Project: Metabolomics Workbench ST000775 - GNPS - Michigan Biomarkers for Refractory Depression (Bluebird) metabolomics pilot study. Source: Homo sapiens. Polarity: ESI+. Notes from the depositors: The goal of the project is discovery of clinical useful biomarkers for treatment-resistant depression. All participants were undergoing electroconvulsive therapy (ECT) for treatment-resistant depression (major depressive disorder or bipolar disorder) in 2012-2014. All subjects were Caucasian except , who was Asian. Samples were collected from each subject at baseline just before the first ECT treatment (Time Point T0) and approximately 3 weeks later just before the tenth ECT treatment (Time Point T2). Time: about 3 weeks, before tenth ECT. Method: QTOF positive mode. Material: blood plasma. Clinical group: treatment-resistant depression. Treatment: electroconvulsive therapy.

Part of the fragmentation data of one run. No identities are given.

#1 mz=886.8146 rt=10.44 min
589.518 999
599.502 569
868.844 540
587.502 509
869.757 467
601.518 396
591.533 307
613.518 179
575.503 123
603.533 89
563.503 70
264.269 64
577.519 62
565.522 61
879.743 59
573.487 53
615.531 53
851.750 52
612.610 48

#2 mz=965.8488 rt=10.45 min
880.746 999
59.063 390
905.735 70
445.361 41

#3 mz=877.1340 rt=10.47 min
577.510 999
603.525 986
602.521 849
576.505 822
579.524 792
578.520 766
575.502 320
601.519 286
859.765 267
605.541 124
604.537 112
841.754 51
873.977 44

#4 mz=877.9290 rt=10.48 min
578.517 999
577.511 927
603.526 900
604.529 814
579.525 788
580.529 606
576.507 523
602.523 481
860.770 279
575.503 136
601.519 103
605.541 98
606.545 82
874.974 59
842.757 42

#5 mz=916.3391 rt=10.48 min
611.879 999
916.336 997
612.885 955
613.892 469
610.874 143
614.895 64

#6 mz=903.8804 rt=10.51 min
603.526 999
604.531 979
605.542 657
602.521 643
606.545 538
886.785 444
601.514 288
629.541 94
600.507 85
630.546 81
578.517 68
868.766 67
579.525 57
577.513 48
580.528 45
900.911 43

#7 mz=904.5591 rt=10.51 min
604.529 999
605.536 879
603.524 816
606.543 604
602.518 421
887.784 361
607.549 275
601.514 131
59.063 89
886.779 81
630.545 70
578.521 49
579.525 46
629.544 42

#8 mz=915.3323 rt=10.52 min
915.332 999
611.880 568
610.874 537
612.886 350
613.891 138
609.864 60

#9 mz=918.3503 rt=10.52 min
613.891 999
918.349 792
614.898 235
612.886 221

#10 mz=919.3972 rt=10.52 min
614.895 999
613.892 629
615.897 90
612.885 62

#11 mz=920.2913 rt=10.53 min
615.899 999
614.896 864
613.891 345
616.904 54

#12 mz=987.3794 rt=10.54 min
905.749 999
987.390 563

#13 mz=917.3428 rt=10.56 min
917.347 999
612.886 597
613.891 332
611.882 46
905.750 44
614.894 29

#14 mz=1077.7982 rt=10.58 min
1077.799 999
195.036 904
883.762 506
882.779 44
116.968 40
882.802 40

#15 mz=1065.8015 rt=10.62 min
195.036 999
907.770 376
876.781 150
877.811 146
882.744 139
871.730 109
881.737 106
871.682 97
907.735 87
883.783 73
881.783 73
1005.762 65
882.783 61
604.524 61
116.965 55
697.434 54
877.841 53

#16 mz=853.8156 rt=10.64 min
579.526 999
580.528 860
553.510 611
578.523 512
554.513 431
552.507 411
551.498 157
577.522 98
608.560 42

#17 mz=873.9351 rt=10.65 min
576.506 999
600.506 568
575.500 498
856.746 448
574.495 228
599.493 205
602.518 185
601.523 173
578.531 121
577.516 89
573.489 73
856.821 71
574.589 64
870.987 41
856.864 41

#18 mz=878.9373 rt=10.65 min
579.522 999
578.519 970
605.539 868
604.536 798
577.516 622
603.534 361
861.781 155
576.507 132
581.539 107
580.536 106
875.986 57
265.253 49
607.554 45
575.503 44
266.257 41

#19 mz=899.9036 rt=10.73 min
602.517 999
600.503 627
601.526 408
599.505 372
882.744 268
600.604 209
882.780 208
626.529 203
578.531 150
565.525 139
602.621 133
577.517 126
604.528 115
603.555 89
705.595 87
591.554 80
577.537 78
563.487 66
565.501 63
882.871 60
591.522 59
598.497 52
579.529 51
578.507 51
600.575 48
563.528 44
237.087 43
340.287 42

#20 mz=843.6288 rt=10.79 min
195.037 999
843.626 210
116.968 40

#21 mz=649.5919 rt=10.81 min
649.588 999
369.353 208
361.311 120
373.312 55
347.299 24
81.072 19
441.379 17
203.183 12
289.301 10
243.208 10
287.271 9
647.508 9
147.116 8

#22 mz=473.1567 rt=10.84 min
237.083 999
195.036 852
279.096 180
116.969 161
473.158 117

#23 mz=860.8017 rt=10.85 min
563.536 999
587.539 630
561.521 502
843.775 250
601.521 222
575.498 209
589.558 106
857.771 72
573.485 58
565.551 44

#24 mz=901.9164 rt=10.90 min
602.523 999
604.536 642
601.517 513
602.624 343
603.534 255
884.778 213
884.882 132
600.513 46
252.268 43

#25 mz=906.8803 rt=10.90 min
607.557 999
606.553 893
605.543 891
604.538 719
633.578 340
577.518 320
603.535 256
609.572 133
608.571 120
632.569 103
889.814 102
578.523 82
579.527 78
903.938 55

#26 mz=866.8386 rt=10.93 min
565.520 999
593.550 896
579.534 764
607.564 170
551.503 108

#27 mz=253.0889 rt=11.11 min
195.037 999
116.969 762
59.063 448
253.089 108
134.979 61

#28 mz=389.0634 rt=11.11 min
195.037 999
116.969 291
371.052 218
389.066 60
134.979 43

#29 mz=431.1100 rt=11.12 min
237.083 999
195.036 680
116.968 183
431.111 103

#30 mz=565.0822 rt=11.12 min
371.054 999
195.036 271
329.007 156

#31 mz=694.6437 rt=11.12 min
579.534 999
369.353 316
694.654 86

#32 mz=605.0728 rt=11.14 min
217.018 999
411.048 755

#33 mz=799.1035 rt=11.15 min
411.046 999
217.018 541
605.071 367
799.105 211

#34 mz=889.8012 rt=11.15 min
889.808 999
604.537 293
578.525 140
590.524 108
603.533 89
606.556 75
577.511 61
577.540 50
602.542 45
592.530 45
601.516 32
616.515 30
576.494 29
589.509 27
605.543 27
589.527 24
872.777 24
294.314 21
592.588 18
59.063 17
594.593 15
591.527 15
588.545 15
804.537 14
603.557 13
872.818 13
268.300 12
217.017 12

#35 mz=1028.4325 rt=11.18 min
1028.434 999
635.939 749
634.938 393
761.030 126
760.017 56
636.938 54
661.595 34
633.930 30

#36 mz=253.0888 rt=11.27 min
195.036 999
116.969 800
59.063 438
253.090 122
134.978 58

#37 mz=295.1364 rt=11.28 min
195.037 999
237.083 958
116.969 574
134.979 70
295.137 40

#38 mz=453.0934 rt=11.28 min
259.064 999
217.017 300
453.092 258

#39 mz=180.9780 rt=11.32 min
98.976 999
61.068 487
140.003 473
121.121 275
180.977 224
122.985 216
138.976 196
123.083 166
105.039 137
153.075 124
152.058 123
139.078 118
70.071 112
77.039 102
54.986 74
122.979 74
116.982 72
164.132 43
150.988 41

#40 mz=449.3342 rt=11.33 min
59.064 999
195.037 586
387.097 334
368.342 244
116.968 239
196.040 178
238.991 164
345.255 158
255.123 136
391.066 126
369.136 122
197.045 119
255.102 102
122.074 94
390.990 84
240.985 66
221.005 63
